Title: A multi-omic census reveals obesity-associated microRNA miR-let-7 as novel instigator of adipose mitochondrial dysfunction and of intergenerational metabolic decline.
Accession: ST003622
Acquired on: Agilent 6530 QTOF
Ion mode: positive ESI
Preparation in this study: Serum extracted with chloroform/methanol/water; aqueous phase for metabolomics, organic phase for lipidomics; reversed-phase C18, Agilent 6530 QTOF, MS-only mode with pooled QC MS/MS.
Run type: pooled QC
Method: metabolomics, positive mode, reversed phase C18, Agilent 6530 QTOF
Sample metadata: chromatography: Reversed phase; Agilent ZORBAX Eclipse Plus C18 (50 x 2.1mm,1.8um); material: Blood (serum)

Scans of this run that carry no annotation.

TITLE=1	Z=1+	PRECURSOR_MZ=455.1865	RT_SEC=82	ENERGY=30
mz	relative abundance
80.9499	0.38
85.0302	0.54
102.0892	0.30
119.0154	0.24
124.9442	0.31
129.1094	0.22
130.0521	0.41
140.9171	0.27
162.0197	0.21
162.0473	0.28
166.9211	0.33
169.0300	0.31
173.0852	0.30
184.0604	0.28
187.0574	0.78
192.0345	0.20
204.1239	0.54
204.9411	0.26
206.9047	0.38
209.0434	0.70
218.0157	0.38
218.9386	0.67
228.9666	0.31
270.8342	0.28
271.0012	0.21
275.0708	0.33
278.0370	0.20
279.0135	0.26
286.1468	0.22
289.0060	1.00
290.0088	0.20
290.9939	0.45
293.8073	0.23
297.9995	0.27
392.3918	0.56
420.9756	0.21

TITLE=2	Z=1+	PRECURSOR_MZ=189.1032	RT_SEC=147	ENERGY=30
mz	relative abundance
62.9297	0.06
63.0182	0.04
65.0376	0.06
68.9804	0.04
72.9360	0.06
86.0949	0.06
91.0534	0.13
103.9586	0.08
105.0728	0.06
107.0535	0.04
115.0530	0.15
116.0542	0.04
117.0581	0.27
130.0627	0.05
132.0792	0.19
133.0851	0.05
142.0659	0.06
143.0685	0.08
144.0391	0.07
159.0684	0.12
160.0743	1.00
160.1758	0.05
161.0797	0.15

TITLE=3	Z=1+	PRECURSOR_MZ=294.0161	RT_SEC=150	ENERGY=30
mz	relative abundance
93.0154	0.05
94.0048	0.06
153.9803	0.05
154.9784	0.04
157.9761	0.04
168.9911	0.05
184.9810	0.04
187.0020	0.28
187.9902	0.08
199.9543	0.24
200.9329	0.06
202.0045	0.05
214.9552	0.06
229.9638	1.00
231.9789	0.22
232.9601	0.05
243.9805	0.08
261.9893	0.46
276.9897	0.04

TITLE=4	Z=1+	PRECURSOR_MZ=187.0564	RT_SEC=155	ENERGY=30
mz	relative abundance
43.0505	0.18
43.0643	0.18
53.0381	0.20
53.0530	0.14
55.0560	0.15
55.9327	0.50
56.9419	0.40
56.9666	0.39
60.9410	0.33
67.0146	0.14
70.9412	0.24
72.9388	0.43
80.0442	0.18
82.9326	0.20
87.0065	0.15
87.9380	0.25
90.8992	0.17
91.0509	0.21
97.9728	0.29
99.0411	0.22
100.9560	1.00
100.9873	0.56
101.0103	0.24
101.9648	0.16
102.9905	0.16
103.9534	0.23
105.0596	0.24
106.9003	0.15
107.8983	0.19
113.0130	0.23
113.9609	0.25
128.9081	0.27
134.8880	0.18
136.8720	0.28
141.1063	0.20
152.9015	0.22

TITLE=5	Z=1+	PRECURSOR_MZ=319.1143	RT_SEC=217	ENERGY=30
mz	relative abundance
45.0345	1.00
89.0591	0.21
98.9854	0.06
124.9996	0.46

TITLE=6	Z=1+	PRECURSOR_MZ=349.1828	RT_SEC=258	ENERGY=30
mz	relative abundance
41.0361	0.13
44.0478	0.09
58.9941	0.07
59.0329	0.13
60.0390	0.08
62.9998	0.08
69.0667	0.11
69.0859	0.08
70.0654	0.09
73.0291	0.11
84.0797	0.20
86.0925	0.21
87.0469	0.07
98.9535	0.07
104.0636	0.13
106.0777	0.11
116.0642	0.10
122.9728	0.08
147.9764	0.11
151.0901	0.07
154.0658	0.08
155.9305	0.09
169.0055	0.06
169.0309	0.06
175.0618	0.07
177.0616	0.08
187.0129	0.10
189.0543	0.06
196.8473	0.08
204.0119	0.20
211.0114	0.08
211.1008	0.08
242.9750	0.08
306.1489	0.11
334.0986	0.08
349.1830	1.00

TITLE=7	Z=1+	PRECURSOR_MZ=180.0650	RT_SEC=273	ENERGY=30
mz	relative abundance
54.9466	0.12
55.9449	0.07
56.9427	1.00
57.0062	0.04
77.0382	0.17
96.9379	0.05
97.9687	0.25
105.0336	0.06
120.9514	0.14

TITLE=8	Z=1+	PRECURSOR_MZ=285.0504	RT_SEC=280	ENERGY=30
mz	relative abundance
55.0608	0.49
57.0724	0.38
59.0594	0.39
67.0539	0.51
69.0703	0.53
70.0593	0.46
76.0295	0.44
81.0691	0.82
84.0419	0.46
84.0574	0.35
84.0865	0.39
91.0552	1.00
95.0872	0.43
97.0994	0.41
98.9715	0.82
99.0341	0.36
101.0569	0.43
109.9582	0.47
110.9713	0.62
111.8828	0.60
114.0570	0.47
118.0845	0.35
122.0646	0.43
123.1126	0.54
126.0255	0.39
126.9932	0.97
134.9092	0.45
145.0107	0.50
149.0056	0.55
157.8839	0.48
173.0028	0.48
180.8764	0.65
188.9013	0.36
204.0538	0.62
204.8571	0.37
211.0974	0.65

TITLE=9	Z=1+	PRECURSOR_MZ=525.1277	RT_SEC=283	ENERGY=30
mz	relative abundance
70.0635	0.20
72.0836	0.27
81.0441	0.15
87.0393	0.47
99.0366	0.15
103.0440	0.16
110.0744	0.26
112.0845	0.16
121.0622	0.14
121.0824	0.13
165.0902	0.32
165.1441	0.18
169.0429	0.24
184.1011	0.28
213.0389	0.21
234.1187	0.24
234.9179	0.16
275.0887	0.18
280.0565	0.15
295.1135	0.22
305.1145	0.18
340.2569	0.13
344.9522	0.18
346.8881	0.15
349.1736	0.21
365.1047	0.13
366.1672	0.17
372.7808	0.18
378.2739	1.00
378.3831	0.17
400.9731	0.40
416.9986	0.17
474.6629	0.32
479.3225	0.28
486.1752	0.16
503.2149	0.13

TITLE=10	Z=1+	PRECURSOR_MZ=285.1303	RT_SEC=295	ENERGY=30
mz	relative abundance
42.0635	0.36
48.9086	0.30
54.0519	0.34
57.0097	0.29
57.0749	0.74
70.0594	0.71
79.8947	0.42
95.9160	0.33
100.0420	0.79
102.8990	0.35
103.8647	0.92
107.0816	0.41
119.8466	0.33
127.0663	0.66
127.1089	0.34
128.0555	0.31
135.1454	0.41
147.0412	0.42
160.0552	0.30
171.1030	0.42
171.8627	0.30
174.1322	0.35
174.8523	0.40
176.8907	0.35
177.0433	0.30
185.1407	0.29
187.7881	0.30
192.8286	0.33
215.1094	1.00
217.2719	0.29
222.8542	0.29
228.1604	0.31
241.9312	0.31
249.8646	0.31
266.1345	0.28
272.2236	0.29

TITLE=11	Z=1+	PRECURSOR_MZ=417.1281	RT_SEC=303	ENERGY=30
mz	relative abundance
275.1248	0.05
337.1617	1.00
338.1653	0.27
339.1677	0.04
417.1271	0.05

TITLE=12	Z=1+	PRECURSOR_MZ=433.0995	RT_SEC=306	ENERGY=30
mz	relative abundance
70.0656	0.39
73.0386	0.38
105.0215	0.38
109.0721	0.56
126.8623	0.37
143.0073	0.35
145.0152	0.39
156.0712	0.35
160.9694	0.38
162.0836	0.42
164.9527	0.67
164.9735	0.42
165.0802	0.36
165.1111	0.42
186.0390	0.35
188.7718	0.42
189.1076	0.34
209.0727	0.45
270.7488	0.34
276.1542	0.36
282.2036	0.34
284.7045	0.38
289.3153	0.47
313.3845	0.36
334.0026	0.37
345.0598	0.45
348.1848	0.75
351.3954	0.37
388.1468	0.48
405.8642	0.34
406.0176	0.66
420.3113	0.36
427.4069	0.37
427.8225	0.36
428.3597	0.71
433.0952	1.00

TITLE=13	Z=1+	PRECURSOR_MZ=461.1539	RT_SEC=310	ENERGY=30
mz	relative abundance
319.1518	0.18
363.1757	0.04
381.1877	1.00
382.1894	0.36
383.1973	0.06
443.1426	0.05
461.1511	0.10

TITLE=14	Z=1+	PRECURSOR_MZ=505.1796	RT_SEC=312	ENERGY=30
mz	relative abundance
363.1770	0.20
364.1810	0.05
407.2017	0.05
425.2127	1.00
426.2178	0.31
427.2185	0.06
487.1672	0.09
505.1810	0.22

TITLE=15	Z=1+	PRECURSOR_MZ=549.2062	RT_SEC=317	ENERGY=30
mz	relative abundance
407.2025	0.17
408.2044	0.07
443.1396	0.05
469.2377	1.00
469.4096	0.05
470.2421	0.41
471.2397	0.07
531.1957	0.15
532.1910	0.08
549.2043	0.52

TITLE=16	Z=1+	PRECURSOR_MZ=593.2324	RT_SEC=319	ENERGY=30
mz	relative abundance
367.1142	0.05
451.2317	0.19
452.2331	0.05
487.1647	0.07
495.2539	0.05
513.2655	1.00
514.2668	0.46
515.2699	0.08
575.2199	0.27
576.2256	0.07
593.2304	0.98

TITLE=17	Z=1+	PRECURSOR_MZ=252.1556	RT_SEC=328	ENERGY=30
mz	relative abundance
45.0328	0.36
51.9389	0.62
55.0562	0.70
62.9829	0.64
67.0491	0.39
70.0631	0.27
77.0402	1.00
79.0548	0.91
79.1089	0.30
81.0670	0.42
88.0047	0.38
91.0597	0.57
93.0678	0.38
95.0822	0.38
99.9628	0.30
110.9361	0.75
119.0822	0.41
121.0593	0.92
122.9739	0.34
124.9338	0.85
135.0866	0.40
145.0542	0.38
148.0802	0.53
151.0907	0.29
152.9118	0.42
165.0563	0.44
165.9913	0.55
167.0694	0.46
167.9758	0.52
168.0102	0.31
178.1027	0.35
189.0268	0.64
189.1220	0.32
195.0785	0.30
203.8007	0.47
227.0711	0.33

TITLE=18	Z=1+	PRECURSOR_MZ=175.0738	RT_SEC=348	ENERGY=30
mz	relative abundance
43.0169	0.04
51.9454	0.06
52.9491	0.05
54.0377	0.09
58.0633	0.11
70.0668	0.12
72.9372	0.06
72.9994	0.05
76.9511	0.05
77.0352	0.09
84.9344	0.09
84.9501	0.06
88.0229	0.63
88.0920	0.06
89.0152	0.13
91.0533	1.00
92.8999	0.10
92.9634	0.05
93.9725	0.06
94.8992	0.04
96.9368	0.07
118.0845	0.04
119.0457	0.05
127.0546	0.05
128.0647	0.05
129.0662	0.05

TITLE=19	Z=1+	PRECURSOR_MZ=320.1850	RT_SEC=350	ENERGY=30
mz	relative abundance
45.0323	0.65
56.9410	0.51
58.0717	0.58
65.0349	0.35
71.0572	0.47
71.0851	0.45
81.0721	0.87
82.9426	0.43
91.0483	0.42
95.0882	0.41
101.0610	0.70
112.9990	0.33
121.0978	0.47
136.0639	0.36
137.9576	0.32
145.1034	0.85
145.1189	0.68
149.1343	0.43
150.9827	0.33
151.0728	0.33
161.0493	0.36
171.0786	0.78
174.0912	0.93
175.0956	1.00
196.8926	0.35
203.1395	0.38
215.1392	0.39
215.1830	0.32
216.1430	0.43
218.1143	0.82
219.0039	0.42
226.1172	0.44
241.1402	0.37
242.1493	0.34
256.1678	0.99
261.1621	0.41

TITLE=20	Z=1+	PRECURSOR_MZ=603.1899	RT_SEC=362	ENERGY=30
mz	relative abundance
121.0651	0.04
124.9386	0.01
182.9768	0.01
184.9597	0.01
196.9961	0.01
198.9702	0.01
212.9886	0.01
249.1086	0.02
293.1378	0.02
294.1341	0.01
351.0577	0.02
377.0713	0.01
395.0767	0.02
465.1145	0.01
481.1306	0.01
603.1920	1.00

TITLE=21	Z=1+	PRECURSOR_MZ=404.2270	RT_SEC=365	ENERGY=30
mz	relative abundance
43.0188	0.14
45.0319	0.05
69.0309	0.05
70.0746	0.05
71.0874	0.04
72.0410	0.06
73.0307	0.15
94.0627	0.09
119.0567	0.16
119.0987	0.05
121.0571	0.19
123.0792	0.06
139.1031	0.05
147.0782	0.06
155.0718	0.05
157.0923	0.05
164.0819	0.08
174.0338	0.05
177.9737	0.05
195.0978	0.14
197.0251	0.05
212.1176	1.00
212.2083	0.11
213.1171	0.21
214.9346	0.04
220.0964	0.08
255.0617	0.04
274.0907	0.06
277.0698	0.05
286.9854	0.06
287.1486	0.04
317.1292	0.05
323.1498	0.08
342.1952	0.06
361.1440	0.08
363.1413	0.06

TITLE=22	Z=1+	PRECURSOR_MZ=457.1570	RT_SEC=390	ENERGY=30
mz	relative abundance
41.0420	0.05
45.0325	0.11
59.0531	0.04
69.0313	0.13
71.0577	0.08
90.9724	0.06
97.1026	0.12
111.0386	0.07
113.0592	1.00
113.1281	0.07
113.1457	0.07
123.0340	0.10
127.0694	0.06
135.1158	0.09
137.0541	0.04
143.0765	0.04
145.0895	0.13
187.0488	0.08
249.2539	0.07
262.1025	0.04
291.1177	0.05
301.1090	0.05
322.9840	0.06
331.1016	0.04
360.3221	0.07
369.1009	0.06
371.1129	0.09
381.1917	0.08
411.2237	0.05
457.1506	0.19

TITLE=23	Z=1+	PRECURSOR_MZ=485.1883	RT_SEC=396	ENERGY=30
mz	relative abundance
41.0373	0.05
59.0511	0.06
69.0348	0.51
70.0382	0.06
127.0749	1.00
127.1558	0.05
128.0800	0.17
233.0473	0.04
359.1177	0.05
399.1571	0.07
485.1862	0.07

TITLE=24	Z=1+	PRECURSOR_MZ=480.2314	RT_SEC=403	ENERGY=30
mz	relative abundance
41.0388	0.05
69.0341	0.38
127.0751	1.00
128.0773	0.11
184.0745	0.08
315.1570	0.05
441.2958	0.15
442.2965	0.06

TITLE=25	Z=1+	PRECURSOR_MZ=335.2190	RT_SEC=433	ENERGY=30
mz	relative abundance
42.0349	0.36
42.0468	0.27
43.0157	0.41
45.0378	0.62
57.0716	1.00
57.0882	0.30
58.0837	0.27
59.0468	0.37
75.0290	0.34
81.0698	0.37
89.0628	0.78
89.0852	0.30
90.9750	0.39
91.0523	0.33
93.0644	0.37
95.0908	0.28
97.0720	0.35
102.0611	0.31
111.1129	0.27
115.0738	0.74
125.0113	0.33
128.0636	0.43
132.9838	0.36
139.9715	0.27
147.0377	0.36
149.0201	0.80
152.0764	0.35
155.0504	0.29
155.0951	0.27
158.8626	0.29
165.0888	0.58
213.1788	0.66
213.2098	0.36
254.2464	0.61
256.2115	0.34
335.2198	0.30

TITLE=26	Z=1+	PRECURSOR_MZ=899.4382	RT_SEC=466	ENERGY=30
mz	relative abundance
69.0330	0.02
127.0786	0.03
233.0506	0.01
315.1318	0.02
359.1208	0.16
360.1254	0.06
388.1485	0.01
552.5250	0.03
563.3029	0.33
563.4840	0.02
564.3136	0.13
565.3199	0.04
813.4040	0.06
814.4147	0.03
855.4385	0.02
856.4378	0.02
899.4409	1.00

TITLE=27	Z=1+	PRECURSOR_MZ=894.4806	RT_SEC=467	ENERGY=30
mz	relative abundance
59.0502	0.06
127.0746	1.00
127.1673	0.04
128.0791	0.11

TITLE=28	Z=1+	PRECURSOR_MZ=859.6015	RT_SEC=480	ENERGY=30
mz	relative abundance
441.2971	1.00
442.3007	0.38
443.3015	0.07

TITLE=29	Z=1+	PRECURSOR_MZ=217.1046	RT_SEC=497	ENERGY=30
mz	relative abundance
54.0305	0.80
58.0624	0.91
58.0736	0.83
62.9272	0.64
64.9244	0.31
67.0555	0.45
77.0341	0.65
80.9434	1.00
80.9905	0.31
82.9435	0.94
91.0469	0.39
91.9632	0.25
93.0335	0.25
95.0934	0.38
101.9934	0.26
104.8886	0.27
105.9285	0.26
107.9935	0.63
121.9558	0.27
125.9875	0.25
129.8290	0.25
130.0817	0.78
130.1280	0.25
132.1565	0.38
132.8437	0.37
133.8533	0.25
141.0855	0.60
147.1162	0.32
156.1876	0.24
157.0993	0.33
159.1106	0.32
164.0665	0.25
187.9369	0.24
189.0952	0.24
202.0941	0.28
208.8828	0.25

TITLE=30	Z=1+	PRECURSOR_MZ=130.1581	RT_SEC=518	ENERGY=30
mz	relative abundance
41.0396	0.05
62.9298	1.00
62.9934	0.04
64.9283	0.25
